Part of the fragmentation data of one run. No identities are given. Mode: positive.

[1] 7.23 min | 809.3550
161.1101 / 61 | 320.2176 / 69 | 326.8235 / 84 | 614.1310 / 58 | 692.4754 / 128 | 749.3441 / 660 | 750.3229 / 65 | 750.3358 / 110 | 750.3664 / 90 | 809.3614 / 999

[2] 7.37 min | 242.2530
74.0648 / 316 | 88.0795 / 999 | 102.0964 / 427 | 104.0532 / 183 | 114.0875 / 172 | 132.0842 / 194 | 138.9551 / 521 | 148.1230 / 300 | 158.0937 / 183 | 189.0572 / 200

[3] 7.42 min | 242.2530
74.0636 / 220 | 81.0756 / 125 | 83.0876 / 181 | 88.0781 / 999 | 97.0683 / 147 | 100.0793 / 134 | 102.0966 / 473 | 116.1075 / 123 | 159.1600 / 127 | 242.2533 / 474

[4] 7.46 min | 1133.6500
331.1613 / 6 | 595.3218 / 5 | 683.3901 / 6 | 1133.6523 / 999

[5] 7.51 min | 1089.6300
287.1492 / 5 | 567.3018 / 5 | 639.3665 / 5 | 1089.6255 / 999

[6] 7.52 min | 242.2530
74.0636 / 133 | 81.0744 / 119 | 83.0838 / 80 | 83.0915 / 92 | 88.0785 / 999 | 93.0721 / 81 | 102.0935 / 247 | 116.1110 / 278 | 144.1429 / 105 | 242.2536 / 352

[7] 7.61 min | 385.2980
82.0644 / 31 | 86.1004 / 55 | 98.9841 / 93 | 112.0906 / 26 | 125.0053 / 61 | 184.0758 / 31 | 287.8532 / 55 | 303.8641 / 40 | 332.1852 / 32 | 385.2981 / 999

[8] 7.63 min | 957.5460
199.0966 / 7 | 214.1210 / 8 | 243.1245 / 10 | 271.1551 / 10 | 287.1503 / 8 | 331.1779 / 10 | 419.2292 / 13 | 507.2829 / 17 | 523.2782 / 10 | 957.5406 / 999

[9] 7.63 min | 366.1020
57.0748 / 51 | 59.9914 / 69 | 116.0566 / 999 | 117.0598 / 114 | 118.0491 / 76 | 143.0957 / 51 | 172.1196 / 606 | 173.1211 / 76 | 287.8604 / 59

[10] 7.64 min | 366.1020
95.0521 / 55 | 116.0563 / 999 | 117.0542 / 55 | 132.9874 / 53 | 137.1080 / 43 | 172.1169 / 810 | 173.1221 / 161 | 198.9162 / 80 | 287.8457 / 138 | 287.9211 / 65

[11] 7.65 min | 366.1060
59.9903 / 55 | 116.0548 / 999 | 120.0905 / 41 | 172.1194 / 674 | 174.1180 / 164 | 194.9977 / 43 | 216.9233 / 67

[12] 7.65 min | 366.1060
57.0704 / 43 | 59.9925 / 95 | 99.0793 / 95 | 116.0556 / 999 | 117.0580 / 49 | 167.1468 / 40 | 172.1199 / 660 | 173.1259 / 153 | 174.1127 / 82

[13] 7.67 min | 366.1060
85.0316 / 47 | 103.0596 / 79 | 116.0557 / 999 | 122.1067 / 44 | 144.0338 / 67 | 172.1170 / 466 | 218.9182 / 204 | 251.0583 / 61 | 264.1600 / 44 | 287.8661 / 47

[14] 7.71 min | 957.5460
199.0983 / 6 | 214.1219 / 7 | 243.1239 / 9 | 271.1569 / 6 | 287.1474 / 10 | 331.1788 / 11 | 419.2336 / 13 | 507.2802 / 12 | 523.2741 / 9 | 957.5436 / 999

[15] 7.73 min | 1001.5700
199.0970 / 7 | 200.1053 / 6 | 243.1261 / 6 | 287.1518 / 7 | 419.2214 / 6 | 523.2813 / 6 | 551.3120 / 8 | 595.3392 / 8 | 1001.5715 / 999

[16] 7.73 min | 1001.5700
199.1005 / 7 | 200.1095 / 7 | 214.1232 / 9 | 243.1258 / 10 | 258.1410 / 10 | 419.2302 / 8 | 463.2570 / 7 | 551.3044 / 12 | 567.2915 / 14 | 1001.5702 / 999

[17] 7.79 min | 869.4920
171.0674 / 11 | 199.0973 / 14 | 214.1205 / 9 | 243.1246 / 23 | 287.1512 / 13 | 331.1791 / 24 | 347.1708 / 12 | 419.2298 / 26 | 435.2227 / 17 | 869.4872 / 999

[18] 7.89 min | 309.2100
107.0878 / 58 | 108.0802 / 100 | 132.0118 / 69 | 135.0495 / 68 | 209.8768 / 999 | 210.8829 / 212 | 211.8778 / 142 | 227.8877 / 188 | 251.9762 / 108 | 252.9508 / 65

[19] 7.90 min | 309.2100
135.0318 / 87 | 135.0481 / 257 | 146.0769 / 119 | 149.1121 / 81 | 209.8756 / 999 | 210.8863 / 80 | 211.8771 / 61 | 227.8852 / 133 | 251.9142 / 63 | 255.0849 / 74

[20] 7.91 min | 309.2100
92.0303 / 106 | 135.0490 / 257 | 146.0734 / 62 | 161.0967 / 151 | 192.8733 / 69 | 209.8783 / 999 | 210.8754 / 222 | 211.8870 / 150 | 222.0912 / 56 | 227.8907 / 159

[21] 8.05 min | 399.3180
86.0996 / 44 | 105.0726 / 41 | 111.0098 / 139 | 125.0009 / 34 | 129.0239 / 40 | 139.0140 / 37 | 184.0770 / 35 | 272.8884 / 38 | 370.2050 / 29 | 399.3159 / 999

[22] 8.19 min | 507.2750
100.9661 / 52 | 105.0694 / 55 | 188.1124 / 34 | 246.1012 / 42 | 252.1108 / 30 | 293.9856 / 45 | 390.0735 / 37 | 477.2798 / 39 | 499.9247 / 32 | 507.2816 / 999

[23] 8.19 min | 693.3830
111.0432 / 22 | 112.0527 / 25 | 142.0631 / 61 | 155.0725 / 108 | 156.0780 / 20 | 171.0661 / 78 | 199.0981 / 20 | 243.1230 / 70 | 259.1178 / 31 | 693.3845 / 999

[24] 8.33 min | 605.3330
112.0544 / 55 | 142.0631 / 52 | 171.0735 / 57 | 367.1746 / 48 | 413.1963 / 117 | 428.2191 / 176 | 429.2323 / 59 | 500.2523 / 46 | 501.2601 / 70 | 605.3298 / 999

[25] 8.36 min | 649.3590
111.0433 / 104 | 112.0519 / 39 | 127.0369 / 97 | 142.0628 / 38 | 156.0778 / 64 | 199.0973 / 60 | 215.0919 / 41 | 413.1954 / 40 | 453.2197 / 42 | 649.3557 / 999

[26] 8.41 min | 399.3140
77.0405 / 40 | 83.0907 / 25 | 95.0919 / 28 | 125.0916 / 72 | 128.9869 / 31 | 144.0826 / 28 | 158.9949 / 114 | 265.2664 / 34 | 275.8873 / 31 | 399.3160 / 999

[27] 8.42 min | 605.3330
83.0134 / 38 | 112.0539 / 94 | 142.0630 / 95 | 171.0651 / 48 | 338.1609 / 34 | 413.1961 / 104 | 428.2188 / 99 | 485.2356 / 51 | 501.2663 / 129 | 605.3306 / 999

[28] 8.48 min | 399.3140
67.0565 / 27 | 121.0847 / 65 | 140.9852 / 28 | 163.0500 / 38 | 184.0668 / 114 | 240.9251 / 78 | 241.9277 / 55 | 252.1591 / 32 | 350.1992 / 33 | 399.3141 / 999

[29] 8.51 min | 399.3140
121.1049 / 46 | 125.0041 / 134 | 132.0955 / 45 | 184.0779 / 74 | 226.1105 / 73 | 240.2182 / 55 | 264.2723 / 99 | 336.8831 / 39 | 354.1859 / 43 | 399.3158 / 999

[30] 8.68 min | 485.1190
105.0780 / 24 | 125.0623 / 33 | 133.0892 / 24 | 157.0772 / 62 | 158.8062 / 47 | 196.1564 / 52 | 227.9703 / 27 | 241.2146 / 26 | 362.1770 / 39 | 485.1160 / 999

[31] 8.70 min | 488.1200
121.1043 / 175 | 131.0877 / 183 | 132.0498 / 191 | 136.0652 / 137 | 167.1292 / 287 | 236.9368 / 121 | 388.1201 / 137 | 406.1110 / 229 | 472.0811 / 341 | 488.1140 / 999

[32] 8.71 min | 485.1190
119.0933 / 10 | 153.0199 / 8 | 211.1583 / 13 | 225.0562 / 8 | 241.1107 / 7 | 250.1616 / 7 | 288.0037 / 12 | 340.3380 / 10 | 396.9662 / 7 | 485.1202 / 999

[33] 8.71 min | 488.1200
121.1064 / 156 | 131.1032 / 156 | 210.1013 / 132 | 219.1732 / 156 | 265.0682 / 98 | 365.1703 / 102 | 406.0980 / 186 | 406.1135 / 222 | 434.8422 / 102 | 488.1251 / 999

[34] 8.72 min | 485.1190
105.0794 / 6 | 147.0640 / 5 | 191.1105 / 15 | 209.0398 / 16 | 219.1836 / 6 | 237.0482 / 5 | 256.0651 / 5 | 269.1310 / 5 | 477.7488 / 8 | 485.1167 / 999

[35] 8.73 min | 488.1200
86.1008 / 292 | 123.1141 / 486 | 128.0793 / 274 | 148.1143 / 274 | 201.1123 / 442 | 210.1866 / 592 | 260.1139 / 999 | 325.2327 / 345 | 328.3284 / 345 | 428.2945 / 486

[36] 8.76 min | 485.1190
124.0808 / 86 | 133.1023 / 23 | 147.0866 / 143 | 186.1165 / 26 | 216.1105 / 37 | 306.2249 / 28 | 309.9976 / 24 | 356.3016 / 42 | 443.4561 / 37 | 485.1180 / 999

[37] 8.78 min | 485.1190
89.0831 / 57 | 154.1584 / 107 | 163.0772 / 65 | 229.9428 / 69 | 254.2134 / 61 | 275.0587 / 59 | 425.3196 / 65 | 443.3524 / 79 | 474.8520 / 77 | 485.1159 / 999

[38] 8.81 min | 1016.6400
463.2600 / 29 | 594.3543 / 30 | 700.4675 / 54 | 707.4432 / 52 | 772.4515 / 78 | 773.4541 / 42 | 790.4659 / 27 | 903.5543 / 75 | 904.5540 / 36 | 1016.6357 / 999

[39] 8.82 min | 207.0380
72.0484 / 110 | 78.9857 / 999 | 79.9906 / 124 | 84.9642 / 65 | 93.0540 / 182 | 100.0239 / 101 | 102.0389 / 331 | 120.0486 / 112 | 124.0957 / 115 | 146.0619 / 112

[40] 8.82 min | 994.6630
86.0990 / 313 | 199.1856 / 462 | 201.1290 / 281 | 227.1771 / 370 | 310.2025 / 771 | 328.2046 / 999 | 423.2878 / 271 | 441.2700 / 271 | 441.3008 / 668 | 554.3914 / 239

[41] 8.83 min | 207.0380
72.0477 / 180 | 78.0012 / 252 | 78.9882 / 999 | 102.0426 / 92 | 120.0482 / 83 | 132.0560 / 62 | 137.0083 / 64 | 140.9923 / 71 | 146.0665 / 139 | 190.9981 / 60

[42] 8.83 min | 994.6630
199.1824 / 425 | 201.1278 / 365 | 227.1797 / 645 | 310.2062 / 660 | 311.2048 / 264 | 328.1901 / 527 | 328.2121 / 683 | 395.2662 / 308 | 441.2982 / 999 | 554.3842 / 423

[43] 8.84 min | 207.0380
78.9874 / 999 | 83.0649 / 47 | 88.0224 / 79 | 102.0405 / 116 | 107.0553 / 63 | 118.0342 / 66 | 120.0482 / 204 | 132.0536 / 47 | 165.0833 / 48 | 195.0987 / 98

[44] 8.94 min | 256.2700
79.0565 / 98 | 88.0790 / 778 | 93.0683 / 105 | 100.0793 / 101 | 102.0929 / 999 | 129.0746 / 149 | 130.1329 / 83 | 138.9546 / 208 | 212.2435 / 118 | 256.2677 / 354

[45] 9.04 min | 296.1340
141.0720 / 217 | 196.0871 / 179 | 197.0614 / 469 | 224.0731 / 183 | 225.0606 / 402 | 226.0617 / 139 | 252.0689 / 999 | 253.0670 / 147 | 267.0898 / 258 | 296.1318 / 222

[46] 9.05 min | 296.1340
141.0726 / 325 | 197.0633 / 343 | 224.0786 / 356 | 225.0600 / 317 | 226.0586 / 279 | 252.0723 / 999 | 253.0726 / 297 | 266.0838 / 299 | 267.0925 / 424 | 296.1324 / 401

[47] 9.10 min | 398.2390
121.0312 / 102 | 149.0269 / 999 | 150.0303 / 60 | 240.1065 / 115 | 252.0702 / 46 | 266.0852 / 81

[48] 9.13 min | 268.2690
84.0843 / 56 | 86.0991 / 999 | 140.1104 / 63 | 142.1238 / 59 | 156.1404 / 99 | 268.2685 / 821

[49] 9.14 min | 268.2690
69.0735 / 46 | 86.0993 / 999 | 87.1032 / 77 | 142.1274 / 42 | 154.1250 / 77 | 268.2686 / 974

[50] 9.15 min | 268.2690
84.0843 / 59 | 86.0996 / 923 | 142.1267 / 42 | 156.1419 / 40 | 268.2681 / 999

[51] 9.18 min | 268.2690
67.0566 / 49 | 84.0822 / 53 | 85.1054 / 34 | 86.0992 / 793 | 142.1259 / 38 | 268.2678 / 999

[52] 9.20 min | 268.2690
86.0996 / 910 | 87.1029 / 77 | 263.1821 / 43 | 268.2677 / 999

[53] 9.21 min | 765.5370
307.2640 / 8 | 372.6754 / 11 | 414.1368 / 10 | 473.4568 / 10 | 494.2633 / 9 | 522.0469 / 6 | 599.8777 / 6 | 666.3358 / 6 | 748.4005 / 8 | 765.5408 / 999

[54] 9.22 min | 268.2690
84.0831 / 85 | 86.0999 / 999 | 112.0820 / 98 | 127.0999 / 51 | 156.1390 / 111 | 169.0643 / 62 | 170.1596 / 206 | 174.0927 / 64 | 207.0876 / 66 | 268.2679 / 952

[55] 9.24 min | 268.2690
86.0993 / 404 | 87.1024 / 150 | 102.0981 / 162 | 124.0934 / 115 | 157.1407 / 82 | 172.0871 / 207 | 183.0542 / 77 | 191.0018 / 105 | 199.0516 / 177 | 268.2659 / 999

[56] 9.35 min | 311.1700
91.0565 / 53 | 105.0728 / 68 | 107.0518 / 78 | 118.0799 / 96 | 135.0475 / 628 | 146.0763 / 155 | 161.0998 / 999 | 162.1028 / 84 | 248.9921 / 58 | 265.0264 / 58

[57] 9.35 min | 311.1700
77.0415 / 65 | 105.0738 / 79 | 107.0517 / 76 | 118.0800 / 112 | 135.0470 / 619 | 146.0762 / 169 | 161.0993 / 999 | 162.1019 / 95 | 248.9940 / 158 | 265.0236 / 72

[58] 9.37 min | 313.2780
73.0499 / 101 | 191.0049 / 485 | 205.0216 / 144 | 207.0351 / 571 | 248.9930 / 999 | 249.9958 / 138 | 250.9788 / 213 | 265.0255 / 531 | 266.0234 / 193 | 281.0578 / 296

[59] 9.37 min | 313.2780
73.0499 / 105 | 191.0047 / 337 | 205.0219 / 186 | 207.0375 / 462 | 248.9937 / 999 | 249.9925 / 151 | 250.9736 / 148 | 265.0251 / 548 | 266.0258 / 83 | 281.0568 / 181

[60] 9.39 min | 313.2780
191.0038 / 508 | 192.9887 / 104 | 205.0196 / 129 | 207.0364 / 513 | 248.9929 / 999 | 249.9979 / 199 | 250.9791 / 277 | 265.0249 / 646 | 266.0290 / 110 | 281.0539 / 166

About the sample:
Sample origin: Bacillus velezensis
Mass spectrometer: Xevo G2 Q-Tof
Preparation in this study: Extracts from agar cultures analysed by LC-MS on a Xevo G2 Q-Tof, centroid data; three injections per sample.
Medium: LB
Treatment: monoculture (no co-culture partner)
Dataset: Cocultivos B. velezensis contra patogenos B. glumae, G. graminis y R. solani
